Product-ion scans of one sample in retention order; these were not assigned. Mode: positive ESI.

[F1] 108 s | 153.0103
strong (>30%): 78.9962 97.0074 101.0151 109.0087 140.9810 141.0178
medium (5-30%): 74.9200 79.0214 97.0389 102.9323 104.9937 105.9661 106.9558 106.9740 106.9931 108.9918 110.0192 118.0166 122.9734 123.0100 123.9794 132.0132 138.9638 139.0010 140.0014 141.9873 142.9851 150.9625
weak (<5%): 73.8868 88.9922 97.0686 104.9435 120.0224 124.9873 125.0059 143.9607

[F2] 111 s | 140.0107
strong (>30%): 78.9971 97.0073 99.0043
medium (5-30%): 76.9558 79.0193 79.9320 80.9942 88.9848 90.9846 97.9955 101.9916 104.9580 109.9418 109.9783 122.9589 122.9737 123.9749 124.9472 124.9651 124.9842 125.0001 126.9972 127.9932 128.0687 140.0107
weak (<5%): 79.0928 117.0142

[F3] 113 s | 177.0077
strong (>30%): 95.0093 104.0145
medium (5-30%): 76.9964 86.0021 86.9936 96.0076 97.0028 105.0145 108.9930 116.0069 117.0030 118.0012 125.0119 126.0092 146.0089

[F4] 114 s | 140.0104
strong (>30%): 97.0068 99.0043 127.9527
medium (5-30%): 78.9972 80.9867 102.9945 103.9789 104.0045 106.9573 110.0070 110.9829 116.9647 117.0115 120.9580 122.0325 122.9587 124.9648 125.0045 126.9921 132.0010

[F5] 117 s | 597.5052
strong (>30%): 528.4969
medium (5-30%): 95.0104 107.0491 111.0348 136.9757 150.9663 154.9846 170.9550 171.9598 172.9949 218.9641 238.2489 247.9320 284.9960 296.1241 319.9262 422.9681 442.4968 451.4966 453.9536 498.4963 507.5041 519.4840 520.4969 528.9919 529.4927 537.5031 538.0059 545.9445 545.9816 565.9781
weak (<5%): 175.9839 298.9267 397.2101 451.9856 452.4932

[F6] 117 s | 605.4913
strong (>30%): 152.9469 170.9578 545.4897
medium (5-30%): 137.9246 155.9348 168.9640 172.9544 173.9392 188.9658 245.9349 453.9568 489.4836 536.4770 545.9927 546.4969 565.9596 566.9916 575.4802
weak (<5%): 152.9960 171.9560 319.9274 321.9250 339.9350 340.9272 370.8891 372.9645 536.9833 566.4848

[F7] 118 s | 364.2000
strong (>30%): 86.0957 113.0610 198.1504 364.1952
medium (5-30%): 85.0650 123.0004 124.0511 167.0591 174.9802
weak (<5%): 102.0988 160.9982

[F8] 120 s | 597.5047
strong (>30%): 528.4960
medium (5-30%): 136.9782 155.9368 170.9501 202.1107 216.1228 249.9378 286.9422 321.9309 395.4840 411.9441 442.4897 444.9823 451.4946 472.5019 498.4890 507.5051 519.4906 519.9874 520.4881 529.0053 529.5035 529.9969 537.4957 538.0009 565.9742 574.0330
weak (<5%): 84.0835 94.9832 113.0620 152.9647 183.9695 253.9624 298.1938 404.4888 522.8566

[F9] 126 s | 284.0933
strong (>30%): 213.0791 284.0919
medium (5-30%): 212.0717 214.0856 237.0790 238.0873 240.1048
weak (<5%): 170.0577 184.0768 199.0675 212.9864 266.0845

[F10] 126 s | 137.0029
strong (>30%): 86.9931 95.0090
medium (5-30%): 77.9862 86.0042 87.0891 87.9270 87.9952 90.0854 95.9980 97.0004 98.0005 104.0135 125.0102

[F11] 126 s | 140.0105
strong (>30%): 99.0037 124.9888 124.9996
medium (5-30%): 78.9981 80.9925 84.9810 88.9907 90.9895 96.9776 97.0037 97.0561 97.9876 102.0123 104.9632 108.9901 110.0050 123.9730 124.9665 127.9470

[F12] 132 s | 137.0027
strong (>30%): 86.9919 95.0089 95.9986 104.0139
medium (5-30%): 76.9978 77.9873 86.0030 97.0017 102.9515 105.0043 106.0097 107.0013 116.0030 125.0126
weak (<5%): 74.9739 87.9268 102.0072

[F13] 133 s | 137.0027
strong (>30%): 86.0019 86.9936 95.0095 95.9983
medium (5-30%): 77.0008 77.9871 102.9549 104.0152 116.0054 125.0113
weak (<5%): 87.9991 105.0052 108.0068

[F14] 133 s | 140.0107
strong (>30%): 97.0068 99.0038 124.9649
medium (5-30%): 78.9989 80.9886 88.9931 90.9907 94.9871 109.0086 118.0170 118.9930 119.0163 120.0269 121.9980 122.9869 125.0020 125.9736 127.9884 129.9704
weak (<5%): 113.0160

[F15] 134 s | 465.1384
strong (>30%): 303.0834 319.0991 465.1397
medium (5-30%): 119.0523 145.9706 147.0447 157.0485 165.0554 203.0509 205.0111 241.0874 273.0965 285.0691 297.0971 304.0859
weak (<5%): 121.0382 133.9517 152.9475 157.9853 163.9789 166.0541 169.0268 203.0165 207.1416 229.0741 234.9952 239.1121 242.0249 257.0539 263.0075 277.0963 307.0672 320.1143 325.0664 326.9100 417.1924

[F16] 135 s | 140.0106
strong (>30%): 78.9962 97.0070 99.0043 124.9706
medium (5-30%): 75.0019 79.0203 80.9896 88.9948 89.9721 89.9941 96.9713 98.9705 106.0840 106.9761 107.9461 108.9691 108.9913 109.0095 109.9771 117.0103 118.9934 120.9813 122.9618 125.9760 126.9807

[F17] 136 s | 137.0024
strong (>30%): 86.0032 86.9923 95.0090 95.9993 104.0138
medium (5-30%): 77.9858 94.9812 97.0033 99.0057 116.0079 125.0112
weak (<5%): 95.0758 107.9908

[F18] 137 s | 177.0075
strong (>30%): 86.0029 95.0090 104.0145
medium (5-30%): 86.9961 87.9982 96.0068 97.0038 105.0121 108.9961 116.0069 117.0034 118.0007 118.9956 125.0113 126.0093 147.0028
weak (<5%): 107.0005 107.9994 146.0058

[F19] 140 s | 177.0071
strong (>30%): 95.0091 96.0075 104.0151
medium (5-30%): 76.9977 86.0032 86.9958 87.9985 97.0034 105.0127 107.0016 108.9943 116.0060 117.0031 118.0009 125.0116 147.0044
weak (<5%): 126.0105

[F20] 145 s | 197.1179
strong (>30%): 91.0538 95.0471 105.0703 107.0857 117.0704 133.1030 135.1192 179.1100 197.1215
medium (5-30%): 81.0699 86.0081 93.0701 95.0099 95.0876 96.0719 97.0083 103.0574 103.9939 105.0462 107.0515 109.0625 109.1002 116.0415 118.0808 119.0018 119.0936 131.0866 134.0998 135.0811 143.0883 150.0376 151.1110 157.9674 161.0951 162.1024 182.0689

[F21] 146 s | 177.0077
strong (>30%): 95.0094 104.0146
medium (5-30%): 76.9976 77.9886 86.0031 86.9977 87.9965 96.0066 97.0039 105.0128 116.0068 117.0038 118.0003 125.0111 126.0093 147.0056
weak (<5%): 107.9972 108.9949 146.0106

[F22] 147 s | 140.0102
strong (>30%): 78.9984 97.0096 99.0067
medium (5-30%): 78.9561 80.0087 81.0177 90.9758 93.9404 97.9996 98.9858 102.0062 108.9984 110.0137 110.9860 111.0025 115.0195 117.0111 118.0147 121.9890 123.0066 123.9779 124.9363 124.9615 125.0011 125.9746 137.8779

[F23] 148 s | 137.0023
strong (>30%): 86.9918 95.0088 95.9992 104.0147
medium (5-30%): 77.9874 86.0024 87.9903 97.0028 116.0041
weak (<5%): 97.9943 108.0115 125.0113

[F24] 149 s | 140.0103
strong (>30%): 78.9977 97.0080 99.0027 110.0088
medium (5-30%): 79.0178 80.9922 90.9813 94.9754 99.9899 101.9945 104.9390 104.9555 106.0102 106.9528 108.9900 109.8990 109.9799 110.1300 118.0173 119.0131 124.9618 125.0028 126.9814 128.9747 129.9400

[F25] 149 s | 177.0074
strong (>30%): 95.0088 104.0145 116.0067
medium (5-30%): 86.0036 86.9987 87.9966 96.0044 97.0042 105.0121 117.0023 117.9995 125.0112 126.0112 146.0085
weak (<5%): 108.9927 109.9864

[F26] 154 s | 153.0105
strong (>30%): 78.9954 97.0083 118.0178 141.0190
medium (5-30%): 74.9305 79.0216 88.9933 90.9466 92.0105 100.0076 101.0122 104.9587 109.0111 110.0191 111.9974 115.0161 122.9697 123.0104 125.0043 125.1041 137.9051 138.9998 140.9792 141.9870
weak (<5%): 72.9670 98.9562 105.9677 106.9904 108.9862 110.0382 125.9533 132.0160 150.9646

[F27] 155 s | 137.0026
strong (>30%): 77.9867 86.0033 86.9923 95.0088 95.9984
medium (5-30%): 87.9996 94.9310 97.0067 102.9529 104.0142 116.0056 125.0109
weak (<5%): 97.9930 118.0005

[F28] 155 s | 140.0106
strong (>30%): 78.9978 97.0082 99.0007 124.9651
medium (5-30%): 77.9482 82.9881 87.9544 90.9880 108.9939 110.9849 118.9832 119.0124 125.9622 129.9710

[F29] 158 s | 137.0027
strong (>30%): 86.9924 95.0087 95.9990 104.0138
medium (5-30%): 76.9928 77.9890 86.0027 88.9950 89.9999 95.0448 96.9956 106.9992 107.9920 116.0062 118.0009
weak (<5%): 78.9916 87.0195 125.0124

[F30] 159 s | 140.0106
strong (>30%): 80.9895 97.0068 99.0035
medium (5-30%): 78.9959 97.9845 102.0040 104.9642 106.9532 108.9982 110.0069 116.9689 117.0114 121.9635 123.9728 124.9642 125.0028 125.9747 127.9787

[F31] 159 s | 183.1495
strong (>30%): 72.0792 116.9077 123.9928 134.9191 152.9305
medium (5-30%): 70.9574 72.9356 79.0201 88.9667 90.9469 106.9246 106.9621 108.9501 115.0542 115.9742 116.8898 116.9762 117.9764 118.9284 122.9963 124.9761 125.9838 126.9635 132.9260 136.9441 141.9798 143.9912 144.9902 150.9347 150.9499 151.9362 153.9365 154.9689 167.9556 168.9589 170.9425

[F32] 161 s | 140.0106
strong (>30%): 97.0081 99.0034 124.9672
medium (5-30%): 78.9958 80.9934 81.0183 104.9601 105.9915 106.0118 110.0094 110.1517 114.0202 124.9490 124.9872 125.0734 125.9688 126.9788 127.1088 127.9514

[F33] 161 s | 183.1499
strong (>30%): 88.9686 90.9495 116.9084 123.9911 134.9197 152.9301
medium (5-30%): 69.9590 70.9569 72.9359 86.9907 87.9014 88.9129 88.9335 90.9348 93.9634 98.9570 100.9434 106.9778 108.9604 114.9147 114.9744 115.9813 116.9476 117.9432 120.9405 125.9809 128.0706 133.0018 136.9394 143.9935 144.9875 152.9973 153.9380 159.0056 167.9517 170.9397

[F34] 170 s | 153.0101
strong (>30%): 97.0078
medium (5-30%): 78.9900 88.9643 101.0119 104.9591 104.9969 109.0130 110.0185 118.0169 122.9680 123.0094 124.9857 141.0136 150.9621
weak (<5%): 79.0212 90.9403 106.9742 123.0937 132.0130 140.0114 140.9795 142.9895

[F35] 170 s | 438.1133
strong (>30%): 131.0497
medium (5-30%): 98.9752 103.0545 116.9853 132.0527 134.9955 158.9992 177.0069 193.0187 209.0142 219.0166 223.0298 227.0249 239.0235 241.0397 245.0385 251.0199 259.0954 269.0355 281.0319
weak (<5%): 153.0087 282.0328 297.0539 360.0974

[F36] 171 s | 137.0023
strong (>30%): 86.9929 95.0094 95.9996 104.0146
medium (5-30%): 76.9977 77.9880 86.0021 87.9286 87.9972 97.0009 99.0058 102.9522 116.0072 125.0129
weak (<5%): 95.0803

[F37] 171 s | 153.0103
strong (>30%): 74.9308 78.9971 97.0052 104.9932 118.0179 122.9684 141.0170
medium (5-30%): 69.9820 90.9777 95.0587 101.0157 105.9694 108.9348 108.9899 109.0107 110.0192 118.1031 118.9879 123.0083 124.9192 124.9889 127.0027 132.0131 138.9520 138.9994 140.9824 141.8375 141.9881 142.0052 143.9698

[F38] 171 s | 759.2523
strong (>30%): 131.0492 259.0981
medium (5-30%): 79.0196 132.0528 260.1015 319.1186
weak (<5%): 103.0556

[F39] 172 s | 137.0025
strong (>30%): 86.0024 86.9932 95.0092 95.9985 104.0137
medium (5-30%): 77.9875 97.0043 102.9552 116.0057 125.0119
weak (<5%): 76.9970

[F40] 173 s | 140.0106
strong (>30%): 97.0100 99.0037
medium (5-30%): 76.9643 78.9996 80.0240 80.9884 94.0035 101.9984 106.9520 108.9671 110.0070 115.0187 117.0176 120.0187 122.9511 122.9698 124.9657 124.9993

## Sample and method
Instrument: Maxis II HD Bruker q-TOF
Study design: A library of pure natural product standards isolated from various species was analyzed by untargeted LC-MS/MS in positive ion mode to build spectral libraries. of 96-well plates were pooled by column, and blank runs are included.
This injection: run type: standard
Study: NIH NPAC ACONN Natural Products 2179 Standards analyzed by untargeted LC-MS/MS in positive ion mode part 2
